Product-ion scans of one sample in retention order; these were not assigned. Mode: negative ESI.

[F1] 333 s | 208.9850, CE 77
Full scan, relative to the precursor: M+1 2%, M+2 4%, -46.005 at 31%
strong (>30%): 61.9883 79.9574 124.0074
weak (<5%): 121.0295 208.9850

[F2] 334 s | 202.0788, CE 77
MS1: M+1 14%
strong (>30%): 59.0138
weak (<5%): 60.0173 61.0183 159.0332 174.9932 198.2394

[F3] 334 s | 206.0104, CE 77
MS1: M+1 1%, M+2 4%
strong (>30%): 79.9574 124.0074
weak (<5%): 119.9762

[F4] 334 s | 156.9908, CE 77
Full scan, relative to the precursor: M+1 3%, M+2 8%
strong (>30%): 59.0139
medium (5-30%): 112.9225
weak (<5%): 41.9984 113.0609

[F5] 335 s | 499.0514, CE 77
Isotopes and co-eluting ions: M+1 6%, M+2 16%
strong (>30%): 79.9574 124.0074
medium (5-30%): 249.0221

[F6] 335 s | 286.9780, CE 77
strong (>30%): 79.9574 124.0075
weak (<5%): 51.0003 166.0180 221.1883 283.7433

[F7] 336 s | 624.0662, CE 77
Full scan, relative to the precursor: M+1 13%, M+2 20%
strong (>30%): 79.9574 124.0074
medium (5-30%): 249.0221

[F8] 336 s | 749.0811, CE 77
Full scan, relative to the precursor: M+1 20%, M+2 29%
strong (>30%): 79.9574 124.0074 249.0220

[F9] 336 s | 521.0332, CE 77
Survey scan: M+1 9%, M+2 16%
strong (>30%): 79.9574 124.0074 271.0041
weak (<5%): 396.0050

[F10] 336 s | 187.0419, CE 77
strong (>30%): 59.0139 63.0076 65.0947 113.1100 124.0078 143.9763 144.1221 159.0152 187.0423

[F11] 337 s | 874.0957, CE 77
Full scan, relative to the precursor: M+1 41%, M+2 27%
strong (>30%): 124.0075 249.0221
medium (5-30%): 499.0517
weak (<5%): 374.0362 624.0662

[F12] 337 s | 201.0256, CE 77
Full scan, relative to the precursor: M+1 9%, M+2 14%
strong (>30%): 59.0139
medium (5-30%): 157.0354 201.0256
weak (<5%): 159.0149

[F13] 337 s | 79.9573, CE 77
strong (>30%): 79.9574

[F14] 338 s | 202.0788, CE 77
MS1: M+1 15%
strong (>30%): 59.0139 121.0886
weak (<5%): 58.8886 61.0182 95.0759 98.9241 121.9468 159.0334

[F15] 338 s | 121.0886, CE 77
strong (>30%): 121.0885
weak (<5%): 121.0295

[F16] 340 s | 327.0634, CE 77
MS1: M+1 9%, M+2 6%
strong (>30%): 79.9574 124.0074
weak (<5%): 61.9884 121.0887 147.0493 180.0667

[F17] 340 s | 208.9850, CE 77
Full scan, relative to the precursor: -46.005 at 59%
strong (>30%): 61.9884 79.9574 124.0075
medium (5-30%): 121.0298
weak (<5%): 50.0313 68.9732 107.9901 114.0582 161.0457 179.1927

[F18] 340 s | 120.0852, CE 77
strong (>30%): 75.0362 76.0396 120.0852
medium (5-30%): 79.9575
weak (<5%): 45.0257 46.0016 57.0257 58.0291 59.0140 61.9884 73.0206

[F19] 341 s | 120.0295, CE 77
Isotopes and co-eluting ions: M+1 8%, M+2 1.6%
strong (>30%): 75.0362 76.0396
medium (5-30%): 57.0257 58.0290 79.9573 120.0296
weak (<5%): 45.0257 46.0016 59.0139 61.9883

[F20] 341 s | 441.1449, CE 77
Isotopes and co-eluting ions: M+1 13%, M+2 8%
strong (>30%): 79.9574 124.0074
medium (5-30%): 59.0139 180.0673 278.0351
weak (<5%): 61.9886 71.9152 107.0503 145.8848 202.0485 225.1160 232.0294 238.0269 238.8149 259.1894 296.0719 315.0675 368.6792 395.8312

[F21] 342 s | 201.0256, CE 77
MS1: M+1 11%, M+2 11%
strong (>30%): 59.0139
medium (5-30%): 157.0356 201.0255
weak (<5%): 117.0044 159.0149

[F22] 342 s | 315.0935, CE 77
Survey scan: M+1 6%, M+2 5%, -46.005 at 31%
strong (>30%): 61.9883
medium (5-30%): 59.0139 135.0122 135.0301 150.0421 190.0369 217.0033
weak (<5%): 59.0839 78.9591 180.0667 194.8712 268.1698 271.3072

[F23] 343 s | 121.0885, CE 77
strong (>30%): 121.0886
weak (<5%): 76.0396

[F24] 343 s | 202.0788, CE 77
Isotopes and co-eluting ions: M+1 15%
strong (>30%): 59.0139 121.0885
weak (<5%): 60.0173 61.9882 119.9407 137.9410 159.0334 160.9772 162.1424 174.9928

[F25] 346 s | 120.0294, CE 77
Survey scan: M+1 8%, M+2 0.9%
strong (>30%): 75.0362 76.0396
medium (5-30%): 57.0257 58.0290 120.0295
weak (<5%): 45.0257 60.0172 61.9884 79.9573

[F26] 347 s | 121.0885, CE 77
strong (>30%): 121.0886
weak (<5%): 76.0396

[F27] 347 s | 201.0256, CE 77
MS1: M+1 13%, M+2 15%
strong (>30%): 59.0139
medium (5-30%): 157.0357 201.0255
weak (<5%): 117.0043 159.0151

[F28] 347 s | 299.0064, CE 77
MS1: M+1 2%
strong (>30%): 59.0139 174.9925 217.0032
weak (<5%): 61.9884 78.9592 117.0047 132.9824 201.0259

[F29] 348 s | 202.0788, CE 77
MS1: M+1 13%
strong (>30%): 59.0138 121.0885
medium (5-30%): 61.9884
weak (<5%): 84.9804 96.8940 116.9281 126.9525 160.9769 174.9920 184.1284

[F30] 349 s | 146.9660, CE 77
strong (>30%): 61.9883
weak (<5%): 45.9934 146.9659

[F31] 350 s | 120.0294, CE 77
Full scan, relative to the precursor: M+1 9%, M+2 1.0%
strong (>30%): 75.0362 76.0396
medium (5-30%): 57.0256 58.0290 61.9884 120.0295
weak (<5%): 45.0257 72.0091 79.9574

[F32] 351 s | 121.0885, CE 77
strong (>30%): 121.0885
weak (<5%): 61.9884 76.0396

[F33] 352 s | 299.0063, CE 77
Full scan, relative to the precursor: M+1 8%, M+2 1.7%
strong (>30%): 59.0139 174.9925 217.0031
medium (5-30%): 61.9884 201.0259
weak (<5%): 50.0368 80.0007 87.1047 132.9823 277.0422

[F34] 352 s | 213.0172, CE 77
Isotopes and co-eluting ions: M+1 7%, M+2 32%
strong (>30%): 61.9884 77.0157 99.9775 105.0592 168.9899 197.9919

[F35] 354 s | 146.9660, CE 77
strong (>30%): 61.9883
weak (<5%): 45.9934

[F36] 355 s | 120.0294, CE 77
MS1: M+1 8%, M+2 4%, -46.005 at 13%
strong (>30%): 75.0362 76.0396
medium (5-30%): 57.0258 58.0291 120.0294
weak (<5%): 45.0257 72.0092 79.9576

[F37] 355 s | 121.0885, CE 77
strong (>30%): 121.0886
weak (<5%): 76.0395

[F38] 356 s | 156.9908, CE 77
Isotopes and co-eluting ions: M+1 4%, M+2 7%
strong (>30%): 59.0139

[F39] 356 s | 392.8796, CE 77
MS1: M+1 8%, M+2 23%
strong (>30%): 59.0139
medium (5-30%): 156.9909
weak (<5%): 91.0401 141.0170

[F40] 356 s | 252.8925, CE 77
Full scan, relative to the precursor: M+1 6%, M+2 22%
strong (>30%): 59.0139
medium (5-30%): 57.9758 150.0419
weak (<5%): 53.0619 60.9839 82.0813 123.0887 133.9347 169.8484 226.2310

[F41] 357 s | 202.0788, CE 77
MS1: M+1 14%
strong (>30%): 59.0139
medium (5-30%): 50.9754 67.9988 78.9196 121.0888 156.1007

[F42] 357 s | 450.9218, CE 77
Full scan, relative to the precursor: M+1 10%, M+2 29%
strong (>30%): 59.0139 156.9909

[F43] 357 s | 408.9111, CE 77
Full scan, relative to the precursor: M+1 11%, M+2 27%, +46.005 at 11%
strong (>30%): 59.0139 156.9909

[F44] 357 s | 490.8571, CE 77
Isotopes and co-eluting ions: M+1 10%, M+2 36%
strong (>30%): 59.0139 156.9909
medium (5-30%): 294.9034
weak (<5%): 141.0170

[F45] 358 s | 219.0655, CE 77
strong (>30%): 121.0886
weak (<5%): 59.0139 121.0299

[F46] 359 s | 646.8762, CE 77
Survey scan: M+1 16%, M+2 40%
strong (>30%): 156.9909
weak (<5%): 254.9681 294.9032

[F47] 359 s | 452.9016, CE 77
strong (>30%): 59.0139 156.9910
medium (5-30%): 158.9889
weak (<5%): 61.0181

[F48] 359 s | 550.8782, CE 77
strong (>30%): 59.0139 156.9910
medium (5-30%): 158.9889
weak (<5%): 157.9944

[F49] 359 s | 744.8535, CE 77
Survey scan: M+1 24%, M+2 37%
strong (>30%): 156.9909
weak (<5%): 158.9889 252.8922 254.8907 254.9682 294.9034 296.9009 350.8685 352.8682 394.8788

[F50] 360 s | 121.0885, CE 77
strong (>30%): 121.0886
weak (<5%): 61.0206 78.9669

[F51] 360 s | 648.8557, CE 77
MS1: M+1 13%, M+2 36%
strong (>30%): 156.9909
medium (5-30%): 132.9822 158.9888 256.9390 294.9030
weak (<5%): 123.9563 264.0737 299.0291 333.2851 354.9159 423.8316 625.0554

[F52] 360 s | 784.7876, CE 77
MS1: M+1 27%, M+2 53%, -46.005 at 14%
strong (>30%): 156.9909 294.9031 392.8795
medium (5-30%): 236.8612 238.8594 334.8378 336.8363
weak (<5%): 166.1247 180.1692 213.0134 256.9424 294.8239 294.8816 294.9245 445.4567

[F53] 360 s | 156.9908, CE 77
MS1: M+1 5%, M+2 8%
strong (>30%): 59.0139

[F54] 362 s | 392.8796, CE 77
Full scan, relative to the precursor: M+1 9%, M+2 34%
strong (>30%): 59.0138
medium (5-30%): 156.9908
weak (<5%): 141.0170 236.8618 238.8590

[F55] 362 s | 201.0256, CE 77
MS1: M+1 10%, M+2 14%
strong (>30%): 59.0138
medium (5-30%): 157.0354 201.0258
weak (<5%): 159.0150

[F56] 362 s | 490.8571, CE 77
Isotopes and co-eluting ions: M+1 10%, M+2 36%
strong (>30%): 59.0138 156.9907
medium (5-30%): 236.8611 238.8590 294.9025
weak (<5%): 110.9776 129.0286 141.0172 185.1233 324.6935 463.2262 487.1079

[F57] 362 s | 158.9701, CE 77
strong (>30%): 59.0138
medium (5-30%): 61.0181
weak (<5%): 60.9932 99.0089 114.9202

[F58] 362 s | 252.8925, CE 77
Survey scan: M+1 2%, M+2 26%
strong (>30%): 59.0138
weak (<5%): 57.9756 129.1401 175.1803

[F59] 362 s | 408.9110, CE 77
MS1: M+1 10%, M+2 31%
strong (>30%): 59.0138 156.9908
medium (5-30%): 236.8615
weak (<5%): 72.9932 208.2474 254.7742 339.0202 396.1219

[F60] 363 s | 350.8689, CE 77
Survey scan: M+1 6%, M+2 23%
strong (>30%): 59.0139
medium (5-30%): 156.9909
weak (<5%): 50.0218

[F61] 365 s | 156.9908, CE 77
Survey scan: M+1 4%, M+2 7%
strong (>30%): 59.0138

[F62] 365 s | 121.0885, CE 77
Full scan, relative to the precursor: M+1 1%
strong (>30%): 121.0886
weak (<5%): 61.0205 76.0396 78.9670 93.0344

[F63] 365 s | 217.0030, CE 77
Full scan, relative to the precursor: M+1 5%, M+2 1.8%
strong (>30%): 59.0138
medium (5-30%): 174.9925 217.0030
weak (<5%): 90.9715 132.9821

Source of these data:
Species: Mus musculus
Instrument: Thermo orbitrap exploris 240
Run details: material: differentiated brown adipocytes; time: 24 h; genotype: MBC knockout; treatment: 13C-labelled BCAA (Leu, Ile, Val) tracer; chromatography: HILIC; ACQUITY UPLC BEH Amide (100 × 2.1mm, 1.7um); Cell
Dataset: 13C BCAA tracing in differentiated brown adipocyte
